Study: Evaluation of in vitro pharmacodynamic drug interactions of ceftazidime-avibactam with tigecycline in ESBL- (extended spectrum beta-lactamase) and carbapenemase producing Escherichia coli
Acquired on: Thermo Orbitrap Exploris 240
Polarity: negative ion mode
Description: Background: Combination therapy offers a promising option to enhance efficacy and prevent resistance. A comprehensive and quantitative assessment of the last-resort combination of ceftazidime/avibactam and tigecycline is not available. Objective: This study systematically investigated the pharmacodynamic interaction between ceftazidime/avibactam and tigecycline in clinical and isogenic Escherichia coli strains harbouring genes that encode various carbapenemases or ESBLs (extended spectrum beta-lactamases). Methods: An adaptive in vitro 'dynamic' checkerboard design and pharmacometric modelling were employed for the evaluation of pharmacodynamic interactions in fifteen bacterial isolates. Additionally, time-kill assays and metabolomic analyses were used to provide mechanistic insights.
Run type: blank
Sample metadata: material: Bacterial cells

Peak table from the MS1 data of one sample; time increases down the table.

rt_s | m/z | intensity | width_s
808 | 96.9602 | 7.5e5 | 3
809 | 83.0251 | 3.7e5 | 11
810 | 61.0182 | 1.9e6 | 3
810 | 136.8634 | 6.0e4 | 40
810 | 314.8964 | 2.8e4 | 10
810 | 260.8733 | 2.8e4 | 8
810 | 141.0171 | 1.6e6 | 7
810 | 134.8948 | 5.0e5 | 14
810 | 216.9192 | 4.5e4 | 14
810 | 284.9197 | 2.9e4 | 8
810 | 238.8916 | 2.8e4 | 8
811 | 272.8834 | 4.3e5 | 8
811 | 216.9096 | 7.9e4 | 7
811 | 191.0200 | 6.7e4 | 6
811 | 205.0355 | 3.5e4 | 6
811 | 315.9284 | 3.4e4 | 9
811 | 196.9026 | 3.0e4 | 6
811 | 270.8889 | 2.6e4 | 8
812 | 194.9060 | 1.4e6 | 10
812 | 155.0019 | 6.0e5 | 5
812 | 116.9287 | 4.1e5 | 53
812 | 133.0144 | 3.0e5 | 19
812 | 132.8680 | 2.0e5 | 43
812 | 273.8833 | 8.8e4 | 7
812 | 350.8610 | 7.5e4 | 8
812 | 276.8473 | 4.6e4 | 8
812 | 98.9560 | 4.2e4 | 9
812 | 232.8835 | 3.8e4 | 7
812 | 254.8656 | 2.7e4 | 8
812 | 96.9602 | 9.9e5 | 6
812 | 156.9910 | 4.0e5 | 2
812 | 119.0171 | 2.0e5 | 50
812 | 170.8334 | 6.2e4 | 9
812 | 135.8950 | 5.9e4 | 17
812 | 200.9453 | 5.3e4 | 9
812 | 356.1721 | 3.6e4 | 9
812 | 168.8365 | 3.6e4 | 8
812 | 161.9138 | 3.0e4 | 9
813 | 172.8303 | 2.9e4 | 9
813 | 304.9793 | 2.8e4 | 15
